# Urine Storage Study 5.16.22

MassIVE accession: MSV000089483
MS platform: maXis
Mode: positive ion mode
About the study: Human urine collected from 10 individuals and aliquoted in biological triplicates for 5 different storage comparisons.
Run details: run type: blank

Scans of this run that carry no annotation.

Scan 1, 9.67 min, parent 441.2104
123.0424/10000,197.0781/7173,209.0815/6738,251.1259/5737,121.0624/5566,439.2287/5220,
255.1189/5044,137.0554/4304,164.0797/3999,253.1441/3870,165.0917/3826,221.0766/3826,
163.0720/3782,271.1437/3696,265.1093/3608,179.0738/3564,295.1508/3564,277.1454/3303,
439.1931/3303

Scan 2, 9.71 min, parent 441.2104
123.0429/10000,181.0848/4319,295.1491/4048,253.1419/3503,165.0904/3469,183.0646/3333,
309.1297/3198,255.1248/3062,311.1392/3027,439.2071/3027,121.0658/2856,195.1024/2856,
209.0824/2788,225.0741/2788,251.0895/2620

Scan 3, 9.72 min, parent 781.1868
781.1877/10000,357.0682/929,355.0700/870,299.0629/693,356.0705/661,223.0652/403,
361.0293/375,359.0274/350,360.0312/341,301.0593/260,372.1064/235,371.0991/234,
343.0131/231,431.0880/226,224.0671/226,358.0740/223,300.0604/217,285.0085/214,
373.0956/212,430.0913/211,225.0636/193,287.0078/192

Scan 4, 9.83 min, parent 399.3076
399.3091/10000,121.0644/1863,338.3387/1043,123.0422/601,397.1859/544,181.0835/514,
95.0858/499,123.0808/489,397.2945/468,165.0920/463,340.3610/428,321.3162/422,
111.1184/417,155.0663/407,227.1295/387,271.1501/387

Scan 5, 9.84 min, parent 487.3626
487.3587/10000,123.0405/1273,197.0777/1107,181.0826/668,223.0945/657,125.0959/536,
193.0807/479

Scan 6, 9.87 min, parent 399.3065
399.3078/10000,121.0654/2448,209.0778/1065,123.0420/1059,197.0795/826,137.0568/784,
267.1208/742,183.0654/682,107.0847/616,205.0850/497,255.1208/479,251.1262/473,
252.1269/473

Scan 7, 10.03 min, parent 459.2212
457.3518/10000,123.0435/1881,209.0786/1043,181.0832/802,139.0739/753,238.1180/688,
197.0762/674,251.1269/653,111.0817/589,109.0994/561,114.0700/539

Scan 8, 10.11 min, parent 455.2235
123.0433/10000,237.1102/6455,137.0567/5864,223.0963/5781,251.1267/5698,453.2190/5400,
267.1219/4600,221.1143/4304,121.0647/4092,193.0895/4050,89.0592/3967,149.1329/3755,
197.0822/3672,309.1364/3459,177.1097/3333,195.1012/3291,249.1127/3206

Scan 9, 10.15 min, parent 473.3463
473.3454/10000,123.0435/1498,471.3303/802,211.0944/652,209.0820/610,197.0796/588,
137.0592/562,255.1196/444,253.1420/422

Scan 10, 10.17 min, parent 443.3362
443.3345/10000,123.0436/1243,237.1106/940,121.0660/722,223.0938/613,295.1582/533,
441.3158/529,441.2797/492,181.0839/448,253.1026/436,209.0775/424,255.1222/383,
441.2262/371,165.0882/351,179.0994/347,139.0711/343,165.0519/311,177.0947/311,
164.0809/307

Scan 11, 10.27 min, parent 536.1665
299.0629/10000,300.0634/3003,167.0563/2742,149.0446/2732,281.0518/2507,344.9774/2048,
415.0363/1664,301.0619/1334,147.0662/1326,359.0310/1199,225.0453/958,282.0492/895,
239.0956/889,326.9654/872,150.0472/775,221.0877/692,223.0668/660,416.0359/602,
345.9780/585,341.0200/548,255.1199/536,283.0431/536

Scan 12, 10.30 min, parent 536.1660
299.0631/10000,281.0529/4944,149.0445/4175,300.0618/3806,167.0566/2800,344.9755/2367,
415.0367/2346,301.0618/1992,147.0667/1698,359.0288/1434,123.0408/1392,533.3769/1365,
225.0411/1281,416.0377/1244,181.0827/1118,293.1333/1038,239.0946/1033,346.9742/1002,
237.1085/944,150.0484/907,168.0556/875,137.0603/801

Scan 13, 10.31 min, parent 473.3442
473.3471/10000,123.0417/842,139.0748/632,223.0891/626,121.1011/601,209.0791/588,
86.1019/557,197.0780/508,181.0861/483,193.0828/471

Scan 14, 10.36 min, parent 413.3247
413.3257/10000,123.0415/1591,209.0793/1224,223.0939/865,237.1145/785,211.0937/705,
253.0999/672,267.1203/672,179.0657/559,123.0796/519

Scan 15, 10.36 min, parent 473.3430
473.3462/10000,123.0416/1425,255.1222/771,195.1006/718,197.0777/587,137.0599/558,
107.0872/510,471.3323/493,121.0633/487,123.0818/463

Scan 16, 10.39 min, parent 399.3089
399.3095/10000,121.0644/1515,209.0776/1287,123.0432/931,181.0814/713,397.1717/550,
119.0852/436,253.1392/426,197.0806/416,211.0950/391,233.1895/386

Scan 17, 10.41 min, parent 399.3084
399.3083/10000,121.0636/1290,123.0421/724,165.0930/648,137.0559/632,179.1062/550,
209.0836/533,227.1300/533,147.0804/485,237.1172/457,93.0694/441,122.0701/430,
253.1096/424,133.0834/414,183.0617/414

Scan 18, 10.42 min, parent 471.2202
209.0791/10000,255.1193/6680,181.0826/6079,89.0631/4685,197.0800/4619,123.0416/4585,
265.1440/4385,195.1012/4187,179.1050/3787,237.1129/3589,251.1294/3455,137.0592/3423,
253.1426/3123,123.0808/2957,323.1503/2891,469.2459/2891,165.0913/2690,177.0905/2590,
251.0900/2559

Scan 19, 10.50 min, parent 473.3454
473.3475/10000,197.0816/1251,181.0863/1180,123.0413/1030,237.1089/985,123.0795/804,
121.0680/681,471.3383/564,253.1423/544,137.0555/531,239.0889/531,124.0512/525,
471.2162/499

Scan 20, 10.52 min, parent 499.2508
137.0576/10000,123.0426/7827,179.1046/7422,197.0809/6162,181.0841/5908,193.0858/5654,
209.0788/5405,235.1332/5151,177.1136/4697,165.0512/4597,223.0981/4443,283.1759/4443,
251.1319/4343,311.1460/4343,497.2442/4292,279.1248/4192,323.1492/4141,497.3150/4141

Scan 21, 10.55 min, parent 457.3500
457.3505/10000,123.0410/2089,179.0688/1060,269.1373/690,114.0674/664,165.0510/620,
209.0788/607,237.1131/607,165.0904/581,195.0967/581,295.1497/543,181.0847/511,
265.1037/511,197.0795/504,89.0587/492,253.1442/492

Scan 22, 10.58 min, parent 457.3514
457.3516/10000,123.0413/1503,179.0703/1285,237.1127/863,181.0843/822,193.0852/822,
209.0812/822,197.0801/687,137.0569/623,325.1621/623,139.0737/487,329.1539/482,
455.1978/446

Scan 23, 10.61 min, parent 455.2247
209.0805/10000,123.0440/7788,295.1533/4082,137.0583/3489,183.0646/3489,237.1119/3303,
309.1296/3271,297.1373/3052,453.2178/3022,135.0760/2524,267.1265/2461

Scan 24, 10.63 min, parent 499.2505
181.0845/10000,253.1418/9956,137.0571/8701,123.0412/8208,193.0831/7310,237.1116/6011,
267.1218/5381,209.0809/4978,169.0919/4529,499.2569/3901,183.0669/3857,150.0648/3811,
369.1870/3767,197.0790/3723,251.1258/3677,137.1342/3542,153.0546/3542,165.0965/3452,
191.0717/3408

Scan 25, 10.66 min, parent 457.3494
457.3512/10000,181.0863/1078,123.0415/1058,195.0999/936,177.0866/705,209.0798/705,
455.2267/685,455.3337/685,211.0998/644,109.1037/563,237.1045/529

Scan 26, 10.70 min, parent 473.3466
473.3450/10000,209.0808/885,123.0447/803,197.0802/675,181.0863/570,237.1049/506

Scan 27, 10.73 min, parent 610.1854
355.0717/10000,239.0957/5923,285.0105/5225,299.0630/4121,356.0726/3325,357.0719/1990,
149.0462/1937,221.0851/1760,418.9976/1669,167.0563/1578,266.9991/1537,344.9773/1278,
400.9856/1263,286.0113/1232,300.0627/1188,240.0972/1179,415.0388/1179,281.0518/1120,
73.0476/1068,147.0663/974,301.0645/672,287.0103/664

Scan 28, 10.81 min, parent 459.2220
457.3497/10000,123.0411/1970,137.0560/651,123.0793/545,209.1202/533,271.1138/522,
207.0972/483,183.0620/432,197.0774/432,237.1069/432

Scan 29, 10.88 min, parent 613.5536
613.5517/10000,611.5261/2394,123.0424/1207,89.0594/545,181.0850/356,133.0880/353,
335.2164/353,237.1161/341,323.1431/337,395.2085/337,369.1554/321,481.1999/317,
223.0976/313

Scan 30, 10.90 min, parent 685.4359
685.4357/10000

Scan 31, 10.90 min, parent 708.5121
551.3286/10000,607.3901/9531,663.4537/9385,495.2667/8618,608.3955/4407,664.4570/3767,
552.3339/3127,496.2696/2573,708.5112/2462,439.2059/2004,609.4012/1121,665.4616/991,
553.3391/876,497.2701/731,440.2205/331,383.1444/311,209.0803/309

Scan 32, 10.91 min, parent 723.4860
685.4354/10000,551.3278/3923,686.4386/3455,495.2658/3364,607.3913/2991,663.4546/2396,
608.3942/1488,552.3315/1436,664.4576/1122,496.2696/1072,439.2020/614,687.4454/433

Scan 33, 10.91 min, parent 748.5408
86.0974/10000,685.4379/2869,686.4407/1191,181.0845/904,87.0988/724,123.0406/703,
746.6047/674,137.0592/660,673.5737/631,235.1331/588,495.2679/581

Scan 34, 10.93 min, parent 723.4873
685.4364/10000,551.3289/3875,686.4399/3442,607.3923/3083,495.2661/3054,663.4529/2334,
608.3957/1262,496.2690/1259,664.4633/869,552.3342/776,439.2027/627,609.4020/405

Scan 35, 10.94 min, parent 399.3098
399.3082/10000,123.0430/1015,121.0644/864,209.0783/723,239.0906/707,165.0926/670,
207.0972/529,265.1043/513,397.1913/497,197.0822/491,195.0978/475,115.0753/470,
179.0705/453,253.1086/443,267.1184/432

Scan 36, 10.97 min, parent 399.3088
399.3092/10000,121.0655/1296,209.0805/567,193.0841/528,165.0912/475,123.0435/432,
197.0797/401,251.1313/401,267.1217/384,89.0618/375,123.0763/358,235.1316/358

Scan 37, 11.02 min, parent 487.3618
487.3623/10000,485.3458/515,197.0811/507,209.0785/504,485.2650/477,123.0416/473,
181.0849/377,255.1238/327,237.1084/319,485.3103/292

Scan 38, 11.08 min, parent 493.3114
493.3159/10000,123.0413/1643,491.2573/1416,137.0578/1062,181.0859/962,209.0760/902,
197.0760/889,336.7981/801,491.3079/788,195.0994/782,193.0842/655,235.1373/635,
207.0983/615,195.0639/555

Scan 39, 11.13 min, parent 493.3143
493.3146/10000,181.0850/955,491.3283/903,321.1339/602,123.0426/523,491.2583/517,
281.1340/511,293.1404/500,491.2373/471,197.0794/438

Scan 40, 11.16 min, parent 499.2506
237.1072/10000,181.0818/8569,137.0578/7749,255.1171/6582,123.0405/6191,497.2332/6104,
179.0662/5586,499.2555/5195,223.0976/5020,265.1083/4675,179.1073/4285,263.1597/4199,
335.1885/4114,253.1065/3896,121.0620/3853,195.0999/3723,279.1576/3550,367.1751/3550,
293.1328/3420,351.1702/3420

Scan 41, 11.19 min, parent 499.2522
137.0580/10000,123.0418/9165,181.0858/7236,237.1131/6934,209.0799/5684,497.2502/4885,
295.1528/4431,183.0638/3523,179.1029/3447,193.0860/3408,163.0761/3372,499.2547/3372,
253.1092/3220,249.1087/3181,251.1314/2993,283.1742/2878

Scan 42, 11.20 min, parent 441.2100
123.0419/10000,209.0803/8862,181.0862/7559,137.0582/4314,269.1394/4080,179.0680/3545,
121.0641/3445,249.1149/3379,165.0936/3245,89.0608/3110,183.0625/2976,195.0994/2876,
223.0970/2876,251.1307/2876,315.1784/2842,193.0822/2710,237.1070/2710,439.3498/2576

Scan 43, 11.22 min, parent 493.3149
493.3158/10000,197.0784/1421,209.0809/979,491.2997/949,237.1152/619,253.1041/619,
235.1368/595,391.2207/578,490.3235/572,491.4079/548,221.0797/525,249.1062/507,
293.1325/483,347.2605/483,205.0857/478,179.0685/472

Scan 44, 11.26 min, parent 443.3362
443.3356/10000,255.1225/652,123.0431/500,165.0906/446,233.1906/422,295.1484/362,
137.0614/345,181.0813/301,121.0658/297,165.0495/274

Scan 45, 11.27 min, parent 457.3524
457.3507/10000,123.0429/1304,179.0706/1025,209.0795/797,267.1171/757,137.0558/718,
197.0753/649,195.0995/592,177.0897/575,255.1216/569,193.0847/558,181.0806/552,
455.3353/529,353.1956/495,251.1227/484,311.1501/473

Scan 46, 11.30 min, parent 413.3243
413.3206/10000,181.0827/1009,411.2302/724,193.0817/689,209.0755/675,210.0894/536

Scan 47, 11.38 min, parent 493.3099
493.3127/10000,491.2969/1307,165.0533/881,193.0843/817,491.2397/668,197.0814/581,
221.1116/581,253.1063/581,287.1485/461,267.1620/455,223.0928/443

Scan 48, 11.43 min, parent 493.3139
493.3152/10000,123.0422/1150,491.2904/1029,491.3304/975,491.2533/726,209.0763/593,
207.0979/587,219.1366/496,407.2415/478,235.1362/466,165.0906/460

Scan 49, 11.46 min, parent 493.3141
493.3128/10000,123.0407/992,235.1296/476,165.0519/436,205.0854/421

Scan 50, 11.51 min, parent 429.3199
429.3213/10000,427.3063/660,181.0819/606,197.0796/557,137.0577/491,124.0497/453

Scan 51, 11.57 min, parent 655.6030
655.6042/10000,123.0430/533,181.0850/403,253.1406/312,361.2374/303,277.1590/290,
237.1136/284,653.5854/265,133.0856/259,209.0780/257,235.1319/243,249.1114/240,
309.1728/218

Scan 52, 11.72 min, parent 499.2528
181.0851/10000,123.0435/9424,255.1193/6943,197.0804/5415,237.1129/5371,497.2351/5205,
497.2732/4712,163.0765/4670,195.1020/4670,223.0952/4133,158.9667/3967,295.1531/3843,
283.1217/3472,211.0985/3264,253.1082/3264

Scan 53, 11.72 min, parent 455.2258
123.0432/10000,209.0774/5776,197.0790/4917,237.1116/4712,323.1413/3975,193.0862/3196

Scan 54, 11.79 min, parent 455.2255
123.0425/10000,209.0802/7539,197.0828/7485,263.1595/6504,181.0853/6284,237.1111/6118,
269.1364/6011,193.0888/5737,249.1124/5083,177.0915/5029,195.1011/4263,137.0585/4207

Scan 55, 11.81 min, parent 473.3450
473.3467/10000,123.0435/1339,181.0861/765,197.0786/753,387.3274/555,471.3534/542,
209.0826/491

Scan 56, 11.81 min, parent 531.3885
531.3893/10000,255.1218/845,123.0417/552,529.3730/483,529.4582/461,165.0524/422,
195.1005/422,153.0531/410,193.0820/410,197.0786/405,529.4352/392,121.0640/371,
124.0453/371,209.0787/353

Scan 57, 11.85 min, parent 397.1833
209.0817/10000,123.0437/6870,267.1217/6060,121.0651/5503,397.1892/5000,181.0831/4949,
217.1035/4597,237.1105/4343,249.1200/4343,193.0844/4292,179.0681/3889

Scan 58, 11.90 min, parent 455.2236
267.1229/10000,197.0811/8687,123.0414/7598,237.1118/7432,209.0759/7378,453.2085/6338,
121.0626/5410,325.1644/5190,223.0963/5083,295.1566/4973,323.1476/4863,455.2215/4863,
195.1025/4536,452.3027/4316,453.3259/4263,251.0906/4207

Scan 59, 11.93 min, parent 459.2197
457.3516/10000,123.0424/1163,197.0789/845,457.2448/807,137.0562/737,255.1255/642,
195.1030/566,369.1836/502

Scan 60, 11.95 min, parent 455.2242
123.0414/10000,455.2273/7310,179.1065/7100,211.0923/7061,195.1008/6890,209.0784/5796,
295.1504/5083,293.1806/4917,293.1428/4749,181.0846/4622,255.1213/4580,235.1351/4119,
337.1620/4119,193.0847/4075,267.1195/3992,379.1781/3823,453.2425/3740,222.0805/3696,
237.1114/3655,323.1502/3530,325.1653/3445,265.1046/3193

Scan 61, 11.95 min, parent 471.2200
181.0846/10000,209.0787/4507,195.1028/4207,251.1318/3862,223.0989/3821,224.1002/3733,
123.0447/3391,237.1143/3347,179.1057/3306
